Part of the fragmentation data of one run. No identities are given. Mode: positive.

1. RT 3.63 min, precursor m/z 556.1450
mz,intensity
136.0735,8
183.1024,21
184.1039,5
197.1149,3
198.1302,3
211.1347,6
348.0872,50
349.0886,8
353.2395,3
374.0665,67
375.0688,13
392.0777,69
393.0789,14
434.0880,4
536.1165,3
554.1372,7
554.2964,3
556.1440,100

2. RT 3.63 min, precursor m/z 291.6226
mz,intensity
98.0563,10
99.0605,6
106.0712,23
120.0438,6
148.0387,6
182.0939,4
183.1030,9
196.1128,14
197.1178,100
198.1224,20
210.0959,4
211.0976,5
211.1340,25
212.1132,4
212.1408,9
214.1224,20
229.1443,12
230.1456,4

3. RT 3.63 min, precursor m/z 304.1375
mz,intensity
99.0622,3
148.0394,4
155.0834,6
168.0896,4
180.0986,4
182.0952,9
183.1026,18
190.0925,4
196.1111,21
197.1176,100
197.1640,3
198.1207,10
200.1066,3
210.1306,4
211.1325,19
212.1380,10
228.1388,5
257.1319,3

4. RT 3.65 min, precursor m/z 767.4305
mz,intensity
155.0819,11
183.1045,8
187.0716,8
226.1544,17
243.1338,13
254.1497,96
255.1531,15
256.1255,5
261.1448,5
284.1216,30
285.1261,6
308.1934,12
318.1671,5
325.2205,5
353.2172,23
397.2115,6
415.2179,100
416.2182,27

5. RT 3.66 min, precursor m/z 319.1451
mz,intensity
117.0687,8
144.0776,10
157.0769,10
159.0720,8
159.0900,9
181.0858,9
182.0979,11
183.1030,47
195.1054,11
196.1150,14
197.1197,89
198.1226,25
199.0743,14
203.1211,9
210.1289,25
211.1339,100
258.1058,11
317.1894,11

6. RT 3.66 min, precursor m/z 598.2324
mz,intensity
86.0972,8
156.0770,9
173.0917,12
183.1033,69
184.1098,8
196.1116,7
197.1270,10
210.1275,17
211.1337,100
212.1388,10
213.0818,11
216.0952,9
244.0925,8
279.1237,11
342.1719,7
437.1612,8
581.2791,8
595.3504,9

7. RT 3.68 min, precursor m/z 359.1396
mz,intensity
120.0529,31
132.0131,34
156.0919,100
158.0713,44
168.0918,32
176.0822,38
183.1037,50
184.0867,34
185.0938,100
186.1021,75
200.0636,42
206.0746,30
241.0919,29
250.0467,84
255.1133,39
273.1217,58
301.1179,29
305.1070,28

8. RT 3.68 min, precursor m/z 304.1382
mz,intensity
121.1035,4
122.0590,4
146.0583,8
147.1167,10
155.0833,6
165.1271,4
175.1107,11
182.0940,7
183.1022,10
193.1196,6
196.1124,18
197.1186,100
198.1225,18
211.1338,4
228.1366,12
229.1366,7
230.1164,5
257.1284,9

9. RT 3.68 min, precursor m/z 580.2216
mz,intensity
173.1272,2
183.1024,9
197.1172,8
210.1271,11
211.1340,100
212.1369,14
454.2541,3

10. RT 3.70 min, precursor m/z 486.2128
mz,intensity
182.0964,12
183.1023,100
184.1053,14
484.2993,3

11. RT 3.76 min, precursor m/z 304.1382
mz,intensity
99.0640,5
118.0636,2
146.0603,7
172.0391,6
180.1003,3
181.0867,2
182.0954,9
183.1023,18
184.1041,4
196.1118,13
197.1181,100
198.1211,14
211.1347,10
228.1369,5
229.1362,3

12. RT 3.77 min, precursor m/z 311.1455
mz,intensity
106.0719,17
118.0655,4
146.0592,6
182.0919,5
183.1035,9
184.1060,3
185.1238,3
196.1122,21
197.1181,100
198.1232,17
210.1265,18
211.1333,96
212.1392,23
220.1344,4
225.1471,7
228.1358,9
229.1449,5
230.1174,5

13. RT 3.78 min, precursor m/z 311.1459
mz,intensity
98.0562,4
106.0707,21
132.0447,4
146.0618,7
166.0775,3
182.0929,3
183.1018,10
195.1034,4
196.1124,18
197.1180,81
198.1224,16
202.1194,3
210.1247,12
211.1342,100
212.1104,5
212.1369,20
228.1372,7
230.1189,5

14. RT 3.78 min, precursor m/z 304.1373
mz,intensity
105.0722,2
110.0696,2
141.0682,2
146.0577,6
150.0600,2
155.0842,3
172.0390,5
180.0985,4
182.0962,7
183.1018,16
184.1095,3
196.1126,10
197.1180,100
198.1231,16
210.1012,2
211.1327,11
228.1391,7
257.1240,5

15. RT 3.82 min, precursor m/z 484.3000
mz,intensity
110.0725,2
166.0782,3
182.0967,22
183.1024,100
184.1076,3
335.2338,2
420.2837,4
438.2898,3
466.2893,6
484.2992,14

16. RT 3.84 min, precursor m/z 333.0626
mz,intensity
105.0371,25
149.0606,26
197.1160,42
212.0981,16
213.1060,23
226.0732,50
227.0785,17
227.1161,23
229.0968,16
229.1349,37
231.0809,22
240.0854,29
241.0958,100
242.1005,38
255.1114,25
257.1290,73
283.1082,17
333.0626,17

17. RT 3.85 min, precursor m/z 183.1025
mz,intensity
90.9037,6
116.0605,8
140.0616,11
142.0771,10
143.0710,8
144.0837,14
152.0652,7
153.0665,13
155.0794,7
156.0849,5
165.0703,17
166.0765,47
167.0786,23
168.0773,28
169.0601,7
180.0793,11
181.0867,90
183.1026,100

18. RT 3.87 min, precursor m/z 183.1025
mz,intensity
90.0433,3
116.0592,6
131.0722,4
142.0744,6
143.0734,3
144.0787,6
152.0602,4
153.0709,5
155.0837,4
164.0580,6
165.0716,8
166.0765,67
167.0766,22
168.0769,15
169.0625,5
180.0800,9
181.0866,68
183.1026,100

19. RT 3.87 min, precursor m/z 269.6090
mz,intensity
119.0723,7
135.0656,5
165.0707,4
166.0762,22
167.0826,11
168.0848,6
169.0895,4
170.0978,3
181.0854,5
182.0951,18
183.1025,100
184.1093,53
185.1128,8
186.1302,3
198.0687,4
199.0733,48
200.0762,10
246.1269,5

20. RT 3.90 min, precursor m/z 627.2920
mz,intensity
183.1028,7
211.1297,5
225.1129,5
259.1001,6
291.1492,5
321.1558,11
578.2674,5
579.2679,19
580.2823,8
608.2759,11
609.2779,100
609.4505,4
610.2859,30
611.2858,4
612.3184,4
624.0350,38
625.0239,5
627.2909,15

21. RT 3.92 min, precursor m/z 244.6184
mz,intensity
92.0535,4
116.0505,4
130.0414,2
142.0788,4
144.0468,4
146.0580,3
159.0667,6
160.0688,4
165.0710,3
166.0780,7
167.0817,6
170.0954,5
172.0411,5
182.0971,10
183.1028,100
184.1072,20
198.0692,5
199.0743,12

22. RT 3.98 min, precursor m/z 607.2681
mz,intensity
183.1041,12
184.1045,4
197.1195,6
210.1278,10
211.1339,100
212.1355,11
225.1096,2
233.1134,3
235.1358,2
255.1198,3
359.1595,5
374.0696,3
466.2349,2
468.2540,3
524.1342,2

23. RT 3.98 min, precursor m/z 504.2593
mz,intensity
183.1022,8
196.1118,10
197.1181,100
198.1210,26
213.1122,7
381.1649,3

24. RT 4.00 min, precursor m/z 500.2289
mz,intensity
196.1116,11
197.1180,100
198.1215,12

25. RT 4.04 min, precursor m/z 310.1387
mz,intensity
97.0655,4
120.0796,6
146.0582,4
155.0815,4
172.0407,6
182.0908,9
183.1019,100
184.1047,11
195.1011,4
197.1188,43
198.1235,9
211.1338,7
230.1536,24
232.1353,3
244.1284,4
262.1444,3
292.2274,7
293.2256,3

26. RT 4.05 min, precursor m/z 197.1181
mz,intensity
129.0670,3
149.0081,2
153.0676,7
154.0774,15
155.0842,56
156.0885,8
157.0904,3
165.0685,4
166.0768,11
166.1423,2
167.0873,2
168.0895,6
180.0795,6
181.0871,20
182.0949,42
183.0989,7
195.1025,14
197.1177,100

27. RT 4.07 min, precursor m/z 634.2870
mz,intensity
182.0953,9
183.1029,77
184.1071,11
195.1037,9
197.1174,12
206.0954,6
207.1024,62
208.1054,8
224.1065,13
225.1126,100
226.1176,13
237.1109,7
249.1136,16
309.1354,14
327.1468,4
345.1555,24
514.2468,8
538.2484,6

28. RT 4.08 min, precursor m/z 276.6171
mz,intensity
119.0730,3
169.0894,6
182.0951,21
183.1024,100
184.1065,13
196.1111,5
197.1180,31
198.1240,8
199.1297,2
200.1088,2
272.1419,2

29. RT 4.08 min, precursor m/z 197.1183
mz,intensity
105.0752,5
115.1095,6
139.0552,5
153.0660,11
154.0789,11
155.0842,79
156.0880,14
165.0683,5
166.0781,16
167.0811,8
168.0938,5
170.0689,5
181.0867,55
182.0951,42
182.1380,5
183.0997,18
195.1089,10
197.1187,100

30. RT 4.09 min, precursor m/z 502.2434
mz,intensity
196.1109,7
197.1182,100
198.1216,14
213.1134,12
272.1280,8

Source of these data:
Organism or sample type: Mus musculus
Instrument: impact
Method: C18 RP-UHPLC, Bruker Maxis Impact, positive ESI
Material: caecum tissue
Health: healthy
Extract: methanol-water (1:1)
Title: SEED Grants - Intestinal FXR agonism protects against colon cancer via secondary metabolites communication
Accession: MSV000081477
